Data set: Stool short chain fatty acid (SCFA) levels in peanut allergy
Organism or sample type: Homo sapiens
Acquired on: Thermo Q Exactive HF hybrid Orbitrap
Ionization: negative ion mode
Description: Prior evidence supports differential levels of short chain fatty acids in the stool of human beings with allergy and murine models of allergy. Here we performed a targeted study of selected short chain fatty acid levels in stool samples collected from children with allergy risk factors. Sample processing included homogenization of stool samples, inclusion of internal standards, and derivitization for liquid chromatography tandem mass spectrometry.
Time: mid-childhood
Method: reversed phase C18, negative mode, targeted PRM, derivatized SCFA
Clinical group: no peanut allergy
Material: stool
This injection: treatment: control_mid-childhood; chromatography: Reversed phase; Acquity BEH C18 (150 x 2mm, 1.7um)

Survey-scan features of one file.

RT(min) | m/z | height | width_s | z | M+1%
4.98 | 227.9127 | 6.7e3 | 17 | - | -
4.98 | 191.9310 | 6.3e3 | 5 | - | -
4.98 | 246.9364 | 5.7e3 | 4 | - | -
4.98 | 288.9368 | 6.6e3 | 20 | - | -
4.99 | 255.8578 | 6.0e3 | 11 | - | -
4.99 | 222.8991 | 5.7e3 | 3 | - | -
4.99 | 174.9140 | 7.8e3 | 6 | - | -
4.99 | 308.9165 | 5.6e3 | 16 | - | -
4.99 | 232.9148 | 2.6e4 | 6 | - | -
4.99 | 446.9065 | 7.9e3 | 45 | - | -
5.00 | 323.9009 | 7.2e3 | 14 | - | -
5.00 | 301.9346 | 6.9e3 | 7 | - | -
5.00 | 355.8557 | 6.7e3 | 3 | - | -
5.00 | 166.9260 | 6.6e3 | 4 | - | -
5.00 | 258.8192 | 6.6e3 | 12 | - | -
5.00 | 199.9359 | 5.5e3 | 15 | - | -
5.00 | 228.9028 | 6.9e3 | 29 | - | -
5.00 | 317.8307 | 6.8e3 | 5 | - | -
5.00 | 169.0499 | 6.3e3 | 25 | - | -
5.01 | 348.8596 | 5.8e3 | 3 | - | -
5.01 | 200.9977 | 5.6e3 | 7 | - | -
5.01 | 214.0484 | 5.6e3 | 3 | - | -
5.02 | 263.1040 | 8.5e3 | 28 | - | -
5.02 | 327.8597 | 7.1e3 | 24 | - | -
5.02 | 173.9440 | 6.9e3 | 29 | - | -
5.02 | 397.8264 | 6.4e3 | 4 | - | -
5.02 | 360.1054 | 1.2e4 | 6 | - | -
5.02 | 362.9414 | 7.2e3 | 32 | - | -
5.03 | 315.8336 | 7.2e3 | 30 | - | -
5.03 | 407.1215 | 5.9e3 | 3 | - | -
5.03 | 175.1160 | 5.7e3 | 2 | - | -
5.03 | 174.8283 | 5.5e3 | 2 | - | -
5.03 | 255.8819 | 5.4e3 | 8 | - | -
5.03 | 249.9640 | 7.7e3 | 42 | - | -
5.03 | 344.8223 | 6.7e3 | 3 | - | -
5.03 | 191.9310 | 5.9e3 | 2 | - | -
5.04 | 351.0951 | 1.2e4 | 3 | - | -
5.04 | 433.8718 | 8.8e3 | 36 | - | -
5.04 | 167.0204 | 6.4e3 | 9 | - | -
5.04 | 219.0084 | 6.0e3 | 9 | - | -
5.04 | 231.8632 | 5.6e3 | 4 | - | -
5.04 | 245.1606 | 8.9e3 | 2 | - | -
5.04 | 239.1288 | 8.6e3 | 21 | - | -
5.04 | 353.8570 | 7.8e3 | 10 | - | -
5.04 | 291.0077 | 7.1e3 | 6 | - | -
5.04 | 308.9983 | 6.9e3 | 12 | - | -
5.04 | 173.9957 | 6.2e3 | 12 | - | -
5.04 | 221.0040 | 6.1e3 | 2 | - | -
5.04 | 257.0056 | 6.1e3 | 8 | - | -
5.05 | 285.9270 | 7.0e3 | 5 | - | -
5.05 | 222.9835 | 6.6e3 | 9 | - | -
5.05 | 249.9421 | 5.7e3 | 14 | - | -
5.05 | 276.9224 | 5.6e3 | 2 | - | -
5.06 | 200.8805 | 5.8e3 | 11 | - | -
5.06 | 204.9366 | 5.8e3 | 6 | - | -
5.06 | 495.1351 | 7.4e3 | 2 | - | -
5.06 | 175.9239 | 5.5e3 | 7 | - | -
5.07 | 235.8635 | 1.3e4 | 3 | - | -
5.07 | 463.1246 | 1.3e4 | 3 | - | -
5.07 | 207.8790 | 6.9e3 | 2 | - | -
5.07 | 355.8939 | 6.5e3 | 8 | - | -
5.07 | 334.1161 | 1.8e4 | 3 | - | -
5.08 | 229.1445 | 1.1e4 | 3 | - | -
5.08 | 224.0675 | 1.1e4 | 3 | - | -
5.08 | 236.9991 | 7.1e3 | 22 | - | -
5.08 | 214.0484 | 6.6e3 | 5 | - | -
5.08 | 237.9075 | 7.5e3 | 34 | - | -
5.08 | 197.0564 | 5.6e3 | 6 | - | -
5.09 | 208.8398 | 5.7e3 | 4 | - | -
5.09 | 232.9148 | 2.5e4 | 6 | - | -
5.09 | 235.8610 | 2.3e4 | 3 | - | -
5.09 | 207.8771 | 1.2e4 | 3 | - | -
5.09 | 322.1524 | 9.3e3 | 3 | - | -
5.09 | 222.8991 | 6.7e3 | 5 | - | -
5.09 | 300.9323 | 6.5e3 | 2 | - | -
5.09 | 230.9136 | 6.5e3 | 9 | - | -
5.09 | 333.9384 | 6.3e3 | 3 | - | -
5.09 | 211.9180 | 6.2e3 | 6 | - | -
5.09 | 185.0814 | 5.7e3 | 9 | - | -
5.10 | 372.9037 | 5.7e3 | 6 | - | -
5.10 | 174.9142 | 8.8e3 | 5 | - | -
5.10 | 160.9820 | 6.1e3 | 6 | - | -
5.10 | 256.8222 | 5.9e3 | 5 | - | -
5.11 | 395.1213 | 8.1e3 | 3 | - | -
5.11 | 266.9241 | 5.6e3 | 2 | - | -
5.11 | 323.1000 | 8.7e3 | 3 | - | -
5.11 | 187.0971 | 6.2e3 | 7 | - | -
5.11 | 259.9097 | 6.1e3 | 2 | - | -
5.11 | 181.9313 | 5.9e3 | 3 | - | -
5.11 | 222.9061 | 5.8e3 | 2 | - | -
5.12 | 308.1369 | 7.9e3 | 3 | - | -
5.12 | 154.0138 | 8.0e3 | 4 | - | -
5.12 | 150.9336 | 6.8e3 | 9 | - | -
5.12 | 287.0888 | 6.1e3 | 2 | - | -
5.12 | 239.0147 | 5.5e3 | 3 | - | -
5.13 | 175.1161 | 2.9e4 | 3 | - | -
5.13 | 206.9883 | 7.3e3 | 18 | - | -
5.13 | 249.0194 | 6.4e3 | 6 | - | -
5.13 | 187.0382 | 5.8e3 | 5 | - | -
5.13 | 355.8940 | 5.6e3 | 5 | - | -
5.13 | 206.8428 | 5.6e3 | 2 | - | -
5.14 | 180.9229 | 3.2e4 | 5 | - | -
5.14 | 176.9515 | 9.7e3 | 96 | - | -
5.14 | 185.0062 | 6.9e3 | 2 | - | -
5.14 | 188.9071 | 5.6e3 | 6 | - | -
5.14 | 166.9261 | 7.5e3 | 7 | - | -
5.14 | 258.8874 | 7.3e3 | 2 | - | -
5.14 | 257.0056 | 5.6e3 | 2 | - | -
5.14 | 236.7590 | 1.4e4 | 6 | - | -
5.14 | 225.0618 | 1.0e4 | 10 | - | -
5.14 | 221.9207 | 1.0e4 | 6 | - | -
5.14 | 323.9009 | 7.7e3 | 7 | - | -
5.14 | 159.8860 | 6.1e3 | 25 | - | -
5.15 | 354.9754 | 1.1e4 | 4 | - | -
5.15 | 312.9087 | 8.9e3 | 2 | - | -
5.15 | 356.9714 | 6.8e3 | 4 | - | -
5.15 | 242.8872 | 6.2e3 | 4 | - | -
5.15 | 467.0412 | 2.2e4 | 4 | - | -
5.15 | 369.9983 | 1.7e4 | 4 | - | -
5.15 | 399.9698 | 8.6e3 | 4 | - | -
5.15 | 181.9466 | 6.9e3 | 4 | - | -
5.15 | 457.0127 | 6.6e3 | 3 | - | -
5.15 | 197.0427 | 6.6e3 | 27 | - | -
5.16 | 365.0039 | 2.9e4 | 4 | - | -
5.16 | 387.9439 | 2.8e4 | 5 | - | -
5.16 | 323.0345 | 2.5e4 | 4 | - | -
5.16 | 348.0565 | 2.1e4 | 4 | - | -
5.16 | 402.9967 | 1.7e4 | 4 | - | -
5.16 | 461.0246 | 1.5e4 | 4 | - | -
5.16 | 400.9490 | 1.3e4 | 3 | - | -
5.16 | 371.0062 | 1.2e4 | 3 | - | -
5.16 | 366.9994 | 1.1e4 | 3 | - | -
5.16 | 364.9726 | 9.1e3 | 3 | - | -
5.16 | 332.0637 | 8.1e3 | 4 | - | -
5.16 | 379.0203 | 7.7e3 | 2 | - | -
5.16 | 210.8973 | 7.1e3 | 3 | - | -
5.16 | 347.0403 | 6.9e3 | 3 | - | -
5.16 | 346.0015 | 6.8e3 | 2 | - | -
5.16 | 197.0564 | 6.2e3 | 5 | - | -
5.16 | 209.9292 | 5.8e3 | 4 | - | -
5.16 | 160.9147 | 5.7e3 | 2 | - | -
5.16 | 175.8866 | 5.5e3 | 4 | - | -
5.16 | 398.9515 | 2.7e4 | 3 | - | -
5.16 | 377.0594 | 2.0e4 | 4 | - | -
5.16 | 382.0171 | 1.9e4 | 2 | - | -
5.16 | 457.9841 | 1.6e4 | 3 | - | -
5.16 | 383.0379 | 8.8e3 | 3 | - | -
5.16 | 371.9966 | 8.1e3 | 3 | - | -
5.16 | 237.0353 | 6.9e3 | 3 | - | -
5.16 | 182.9767 | 6.9e3 | 33 | - | -
5.16 | 283.9294 | 5.9e3 | 4 | - | -
5.17 | 396.9540 | 2.8e4 | 3 | - | -
5.17 | 377.0717 | 2.0e4 | 4 | - | -
5.17 | 367.0430 | 1.7e4 | 3 | - | -
5.17 | 409.0102 | 1.3e4 | 3 | - | -
5.17 | 465.9601 | 1.3e4 | 4 | - | -
5.17 | 363.0042 | 1.2e4 | 4 | - | -
5.17 | 184.9178 | 8.7e3 | 3 | - | -
5.17 | 252.9965 | 6.7e3 | 6 | - | -
5.17 | 254.9897 | 6.7e3 | 1 | - | -
5.17 | 397.9726 | 2.9e4 | 4 | - | -
5.17 | 420.2735 | 2.2e4 | 3 | - | -
5.17 | 389.0251 | 1.9e4 | 4 | - | -
5.17 | 406.0063 | 1.6e4 | 4 | - | -
5.17 | 454.0072 | 7.6e3 | 2 | - | -
5.17 | 202.9286 | 6.7e3 | 15 | - | -
5.17 | 404.0071 | 6.4e3 | 2 | - | -
5.17 | 239.8872 | 6.3e3 | 7 | - | -
5.17 | 237.8878 | 5.6e3 | 4 | - | -
5.18 | 389.9409 | 2.0e4 | 4 | - | -
5.18 | 383.0284 | 1.5e4 | 4 | - | -
5.18 | 476.9921 | 8.3e3 | 3 | - | -
5.18 | 221.9498 | 7.2e3 | 6 | - | -
5.18 | 210.9495 | 5.8e3 | 2 | - | -
5.18 | 169.0498 | 5.7e3 | 3 | - | -
5.18 | 363.9651 | 1.2e4 | 4 | - | -
5.18 | 322.0408 | 1.1e4 | 3 | - | -
5.18 | 432.9916 | 8.3e3 | 3 | - | -
5.18 | 391.0223 | 7.6e3 | 3 | - | -
5.18 | 363.9787 | 7.3e3 | 2 | - | -
5.18 | 173.9439 | 6.6e3 | 18 | - | -
5.18 | 218.9883 | 6.1e3 | 5 | - | -
5.18 | 357.8578 | 6.1e3 | 9 | - | -
5.18 | 222.9156 | 5.5e3 | 6 | - | -
5.19 | 251.0149 | 6.2e3 | 4 | - | -
5.19 | 219.9230 | 2.3e4 | 5 | - | -
5.19 | 319.8878 | 5.8e3 | 2 | - | -
5.19 | 288.9368 | 7.7e3 | 30 | - | -
5.19 | 168.9803 | 7.0e3 | 29 | - | -
5.19 | 200.9328 | 6.8e3 | 5 | - | -
5.19 | 298.9404 | 5.6e3 | 2 | - | -
5.20 | 254.8923 | 1.7e4 | 14 | - | -
5.20 | 154.8977 | 9.8e3 | 57 | - | -
5.20 | 272.0350 | 8.8e3 | 3 | - | -
5.20 | 295.2048 | 6.5e3 | 1 | - | -
5.20 | 217.8538 | 6.3e3 | 13 | - | -
5.20 | 218.9341 | 6.3e3 | 13 | - | -
5.20 | 202.9969 | 6.2e3 | 2 | - | -
5.20 | 191.9305 | 6.5e3 | 2 | - | -
5.21 | 256.8898 | 1.2e4 | 15 | - | -
